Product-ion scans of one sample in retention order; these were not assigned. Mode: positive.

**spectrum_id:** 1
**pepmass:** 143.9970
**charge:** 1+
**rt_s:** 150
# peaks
122.0193   62
121.9663   32
120.9812   6
120.0237   68
102.9702   17
102.0134   8
97.0076   25
84.9598   100
$$$$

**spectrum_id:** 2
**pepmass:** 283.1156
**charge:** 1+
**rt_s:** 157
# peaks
283.1152   100
84.0812   15
82.0653   5
$$$$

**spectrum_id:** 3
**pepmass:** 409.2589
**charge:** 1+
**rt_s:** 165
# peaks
409.2623   55
391.2469   48
355.2265   81
337.2164   100
311.2002   77
157.1012   36
143.0854   33
133.1010   44
125.0963   58
81.0699   55
$$$$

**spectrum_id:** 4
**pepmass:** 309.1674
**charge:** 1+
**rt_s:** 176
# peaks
309.1687   100
183.1220   7
144.8558   7
87.0461   8
57.9603   6
$$$$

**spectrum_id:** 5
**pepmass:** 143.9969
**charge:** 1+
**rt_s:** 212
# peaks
122.0192   99
121.9661   72
120.9804   7
120.0236   71
103.9557   10
102.9703   17
97.0077   27
84.9598   100
78.9973   8
62.9295   12
$$$$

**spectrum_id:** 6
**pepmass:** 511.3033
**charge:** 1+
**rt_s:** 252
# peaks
511.3032   100
441.7534   7
371.2794   8
368.2720   8
360.1865   7
338.3166   6
331.0802   12
255.7662   8
247.2396   8
126.8544   6
$$$$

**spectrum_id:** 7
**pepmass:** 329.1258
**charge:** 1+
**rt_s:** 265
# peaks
329.1257   100
305.1296   3
255.2132   3
247.9658   3
190.2290   3
148.9114   3
124.0980   3
95.0858   4
70.8889   3
55.9684   2
$$$$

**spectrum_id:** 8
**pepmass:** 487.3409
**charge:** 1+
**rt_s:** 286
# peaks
487.3481   100
446.1967   13
428.1907   12
405.1722   13
393.1326   8
189.1638   17
187.1499   9
175.1498   9
135.1165   9
119.0858   17
$$$$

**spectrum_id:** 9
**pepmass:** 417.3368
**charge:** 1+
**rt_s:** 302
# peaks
417.3393   54
399.3262   100
381.3162   44
159.1170   31
147.1168   30
145.1012   44
133.1014   27
109.1013   27
107.0858   27
81.0702   27
$$$$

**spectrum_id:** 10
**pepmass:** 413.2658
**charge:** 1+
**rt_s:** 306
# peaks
413.2663   100
373.2354   12
$$$$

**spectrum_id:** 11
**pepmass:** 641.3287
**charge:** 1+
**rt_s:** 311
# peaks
476.8387   7
349.1469   8
337.1509   53
315.1682   30
269.0336   6
224.0659   100
214.8581   6
212.0660   30
86.0976   6
76.9010   6
$$$$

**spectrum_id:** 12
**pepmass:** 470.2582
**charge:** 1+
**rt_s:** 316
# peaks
447.2408   100
429.2297   30
151.1525   6
71.0512   6
$$$$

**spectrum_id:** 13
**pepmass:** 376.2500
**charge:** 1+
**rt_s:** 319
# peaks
376.2521   100
357.2786   27
295.2130   13
229.1972   14
149.1319   18
139.8571   13
134.9422   13
133.1012   15
109.1012   13
95.0857   12
$$$$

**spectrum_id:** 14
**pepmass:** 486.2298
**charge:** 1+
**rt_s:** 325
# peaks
463.2155   28
446.2085   11
445.2032   100
286.2336   6
120.0083   5
107.0858   8
94.8612   6
59.9107   4
56.0252   5
$$$$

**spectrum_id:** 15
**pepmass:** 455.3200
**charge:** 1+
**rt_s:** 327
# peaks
455.3148   20
414.2703   79
413.2659   100
233.1537   6
189.1651   5
95.0855   6
74.9135   5
72.9121   6
$$$$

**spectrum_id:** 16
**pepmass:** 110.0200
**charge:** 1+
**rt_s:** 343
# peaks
96.0094   9
87.0041   100
81.0700   3
77.9990   11
67.0546   13
$$$$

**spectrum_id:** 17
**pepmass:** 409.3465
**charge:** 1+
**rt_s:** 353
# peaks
409.3495   100
201.1637   53
161.1327   39
149.1323   46
147.1165   35
133.1011   39
119.0856   58
109.1012   56
107.0855   48
95.0855   66
$$$$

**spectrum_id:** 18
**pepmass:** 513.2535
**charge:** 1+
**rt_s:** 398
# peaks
513.2560   22
422.2122   7
421.2090   57
407.2932   4
316.1903   5
198.9743   100
163.1753   4
134.8713   5
$$$$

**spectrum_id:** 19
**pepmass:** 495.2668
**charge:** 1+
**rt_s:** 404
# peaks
472.2526   11
467.2421   6
455.3118   27
449.2356   57
432.2287   10
431.2245   100
413.2143   29
411.1996   9
397.1858   6
358.8614   7
$$$$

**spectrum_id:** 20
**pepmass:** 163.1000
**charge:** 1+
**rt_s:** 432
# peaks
163.0976   100
140.9725   5
131.9743   26
122.0710   4
113.9638   85
107.0858   4
105.0340   5
100.0243   18
90.9475   6
72.9374   27
$$$$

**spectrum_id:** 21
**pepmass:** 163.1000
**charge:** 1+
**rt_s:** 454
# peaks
163.0977   100
140.9722   4
131.9741   31
122.0720   4
113.9637   83
107.0856   5
105.0333   7
100.0248   6
90.9477   6
72.9372   29
$$$$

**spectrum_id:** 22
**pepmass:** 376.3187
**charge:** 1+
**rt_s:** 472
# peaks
376.3188   9
336.1701   16
335.1666   100
333.1513   19
331.1354   5
$$$$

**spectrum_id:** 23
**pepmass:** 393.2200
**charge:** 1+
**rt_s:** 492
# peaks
347.1880   35
330.1789   7
329.1772   100
311.1670   21
309.1519   19
307.1357   10
218.9515   4
72.9373   4
56.9543   3
$$$$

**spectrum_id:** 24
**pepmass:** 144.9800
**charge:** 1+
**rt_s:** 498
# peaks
144.9819   5
121.9661   100
103.9555   11
62.9295   22
$$$$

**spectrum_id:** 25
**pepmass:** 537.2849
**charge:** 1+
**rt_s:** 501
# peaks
537.2843   100
299.3065   11
282.2789   90
281.2946   25
272.8282   6
179.8298   7
143.9337   7
58.9276   5
$$$$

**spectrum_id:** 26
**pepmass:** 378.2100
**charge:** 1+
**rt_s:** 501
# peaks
378.2115   5
356.1980   16
355.1931   100
338.1837   7
337.1822   96
336.1704   6
335.1671   52
333.1501   6
186.1824   5
165.0367   5
$$$$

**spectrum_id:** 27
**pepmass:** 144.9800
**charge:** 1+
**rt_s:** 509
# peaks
144.9818   3
121.9662   100
103.9557   12
62.9295   19
$$$$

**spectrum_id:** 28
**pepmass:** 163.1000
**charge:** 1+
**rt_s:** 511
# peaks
163.0976   100
131.9744   26
123.0789   2
122.0711   8
121.1013   3
113.9637   62
112.9668   2
105.0334   6
90.9474   7
72.9374   25
$$$$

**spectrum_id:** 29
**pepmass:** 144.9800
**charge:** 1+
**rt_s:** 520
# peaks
144.9821   4
121.9661   100
103.9555   12
62.9295   18
$$$$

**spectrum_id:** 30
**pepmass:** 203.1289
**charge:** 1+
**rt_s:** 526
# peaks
154.9905   8
131.9742   38
113.9637   100
90.9478   4
72.9373   10
$$$$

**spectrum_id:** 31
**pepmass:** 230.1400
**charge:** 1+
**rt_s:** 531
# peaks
230.1416   100
190.0969   8
175.1088   9
148.0869   11
96.0190   8
$$$$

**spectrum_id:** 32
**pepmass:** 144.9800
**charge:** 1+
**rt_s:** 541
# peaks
144.9819   3
121.9661   100
103.9556   12
62.9294   19
$$$$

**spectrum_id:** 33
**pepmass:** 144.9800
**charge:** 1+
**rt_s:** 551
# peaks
144.9820   4
121.9661   100
103.9555   12
62.9295   18
$$$$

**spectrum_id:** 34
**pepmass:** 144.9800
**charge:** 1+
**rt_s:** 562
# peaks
144.9822   4
121.9661   100
103.9556   12
62.9294   19
$$$$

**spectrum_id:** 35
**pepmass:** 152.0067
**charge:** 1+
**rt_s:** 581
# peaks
133.9747   16
115.9641   26
111.0202   20
109.0762   6
100.0140   16
98.0073   9
97.0097   45
89.0019   7
88.0043   100
63.0486   4
$$$$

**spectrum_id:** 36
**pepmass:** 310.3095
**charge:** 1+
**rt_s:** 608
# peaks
310.3086   100
278.8954   3
264.9872   18
249.8493   4
246.9778   40
245.9855   4
244.9805   4
160.9649   14
142.9545   4
57.9154   3
$$$$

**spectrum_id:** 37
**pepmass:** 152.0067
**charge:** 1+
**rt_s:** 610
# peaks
115.9639   20
111.0203   12
100.0142   14
97.0096   51
96.1194   9
88.0043   100
$$$$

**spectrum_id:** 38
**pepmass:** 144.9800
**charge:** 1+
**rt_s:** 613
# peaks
144.9828   5
121.9661   100
103.9555   12
62.9294   18
$$$$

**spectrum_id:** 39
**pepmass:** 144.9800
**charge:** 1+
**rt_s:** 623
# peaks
144.9822   5
121.9661   100
103.9555   11
62.9294   17
$$$$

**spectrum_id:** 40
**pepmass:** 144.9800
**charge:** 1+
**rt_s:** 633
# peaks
144.9817   5
121.9661   100
103.9555   13
62.9294   17
$$$$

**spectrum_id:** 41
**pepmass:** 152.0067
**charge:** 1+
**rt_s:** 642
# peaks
97.0095   33
88.0045   100
$$$$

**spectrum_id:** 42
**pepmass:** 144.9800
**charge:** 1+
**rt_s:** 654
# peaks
144.9821   3
121.9661   100
103.9555   14
62.9294   17
$$$$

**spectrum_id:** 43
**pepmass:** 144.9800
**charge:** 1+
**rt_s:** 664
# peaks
121.9662   100
103.9557   12
62.9294   19
$$$$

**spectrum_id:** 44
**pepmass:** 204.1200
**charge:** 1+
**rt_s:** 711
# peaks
154.9901   8
131.9742   37
122.0712   4
113.9637   100
112.9667   9
72.9373   8
$$$$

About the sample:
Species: Rattus
Instrument: Q Exactive
Preparation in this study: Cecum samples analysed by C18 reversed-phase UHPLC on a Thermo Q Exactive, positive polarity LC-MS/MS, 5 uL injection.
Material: cecum
Method: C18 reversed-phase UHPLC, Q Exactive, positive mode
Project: SEED - Rat Cecum
